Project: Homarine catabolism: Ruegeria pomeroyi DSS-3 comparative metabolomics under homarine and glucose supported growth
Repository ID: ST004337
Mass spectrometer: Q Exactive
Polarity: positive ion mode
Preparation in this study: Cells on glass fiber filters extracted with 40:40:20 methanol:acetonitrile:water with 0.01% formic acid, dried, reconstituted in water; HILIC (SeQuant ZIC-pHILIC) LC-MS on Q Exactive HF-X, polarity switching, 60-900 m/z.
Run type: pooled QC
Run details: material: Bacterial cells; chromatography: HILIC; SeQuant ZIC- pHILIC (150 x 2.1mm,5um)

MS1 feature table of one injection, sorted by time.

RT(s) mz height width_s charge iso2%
718 100.0398 3.0e4 24 - -
718 153.0907 2.4e4 56 - -
719 214.0063 3.8e4 7 - -
719 93.0408 3.7e4 49 - -
719 140.0374 2.4e4 28 - -
719 146.0925 2.3e4 16 - -
719 206.0776 2.0e4 11 - -
719 336.0526 1.7e4 12 - -
719 122.0271 1.6e4 10 - -
720 249.0162 2.4e4 12 - -
720 247.0927 1.9e4 7 - -
721 138.0913 7.0e4 8 - -
721 291.0288 3.2e4 10 - -
721 180.0618 3.2e4 9 - -
721 302.0194 2.5e4 8 - -
721 84.9119 2.4e4 8 - -
722 162.0762 1.4e5 12 1 -
722 144.0656 5.8e4 13 - -
722 344.0138 3.4e4 11 - -
722 365.9769 2.6e4 8 - -
722 308.0404 1.8e4 13 - -
723 363.0358 6.4e4 11 - -
723 367.9915 4.9e4 10 - -
724 261.1211 4.2e4 31 - -
724 303.0675 4.0e4 15 - -
724 280.1028 2.6e4 14 - -
725 226.0113 3.0e4 12 - -
725 226.1802 2.9e4 217 - -
726 325.0494 3.8e4 14 - -
726 116.0346 2.6e4 9 - -
726 147.9838 2.3e4 108 - -
727 160.0605 1.4e5 12 - -
727 178.0088 1.1e5 14 - -
727 316.1884 4.2e4 59 - -
727 82.0532 3.0e4 133 - -
727 63.0642 2.9e4 22 - -
727 95.0496 2.2e4 10 - -
727 311.0334 2.2e4 10 - -
727 351.9612 2.1e4 14 - -
727 277.0132 2.1e4 12 - -
727 232.0193 1.8e4 8 - -
728 88.0399 8.4e4 16 - -
728 74.0244 3.4e4 13 - -
728 167.1544 2.1e4 29 - -
728 199.9908 1.8e4 11 - -
728 162.9845 1.8e4 63 - -
728 157.1701 1.7e4 40 - -
728 97.0653 1.7e4 34 - -
729 114.0553 8.0e4 10 - -
729 142.0499 5.2e4 10 - -
729 197.0409 4.2e4 12 - -
729 289.0516 2.0e4 9 - -
729 250.1780 1.9e4 103 - -
729 170.0450 1.9e4 6 - -
729 164.1071 1.6e4 16 - -
731 128.9537 9.4e4 15 - -
731 238.0674 7.7e4 13 - -
731 219.0228 7.7e4 15 - -
731 193.9828 2.0e4 8 - -
732 198.0850 3.7e4 14 - -
732 217.9888 3.6e4 15 - -
732 254.0447 3.2e4 13 - -
732 158.1541 2.3e4 73 - -
733 105.0428 9.8e4 21 - -
733 93.0453 2.4e4 39 - -
733 115.0506 1.8e4 19 - -
734 159.0766 1.4e5 12 1 -
734 278.9950 5.9e4 32 - -
734 335.0640 4.8e4 14 - -
734 278.9032 1.9e4 21 - -
734 492.3238 1.8e4 15 - -
735 300.9769 5.4e4 24 - -
735 92.0712 2.3e4 51 - -
736 142.0518 5.5e4 21 - -
736 173.0211 3.8e4 12 - -
738 298.1011 8.3e4 11 1 -
738 141.0004 4.7e4 13 - -
738 339.1152 4.0e4 11 - -
738 98.9847 3.9e4 16 - -
738 320.0706 3.0e4 9 - -
738 140.0108 2.1e4 19 - -
738 301.9773 1.7e4 23 - -
739 205.0820 1.4e5 11 1 -
739 195.0030 1.7e4 11 - -
739 128.0708 1.7e4 57 - -
740 306.1295 4.6e4 10 - -
740 246.1561 2.0e4 23 - -
740 320.0828 1.8e4 11 - -
741 138.0914 5.8e4 21 - -
741 95.0495 1.9e4 7 - -
742 314.0637 1.7e4 10 - -
742 230.2480 1.7e4 88 - -
743 248.0295 4.9e4 10 - -
743 292.0815 1.6e4 6 - -
744 226.0475 1.5e5 11 1 16
744 202.0327 2.0e4 9 - -
744 162.9979 2.0e4 9 - -
744 307.0540 1.8e4 8 - -
745 167.0230 8.3e4 11 - -
745 243.0591 5.3e4 10 - -
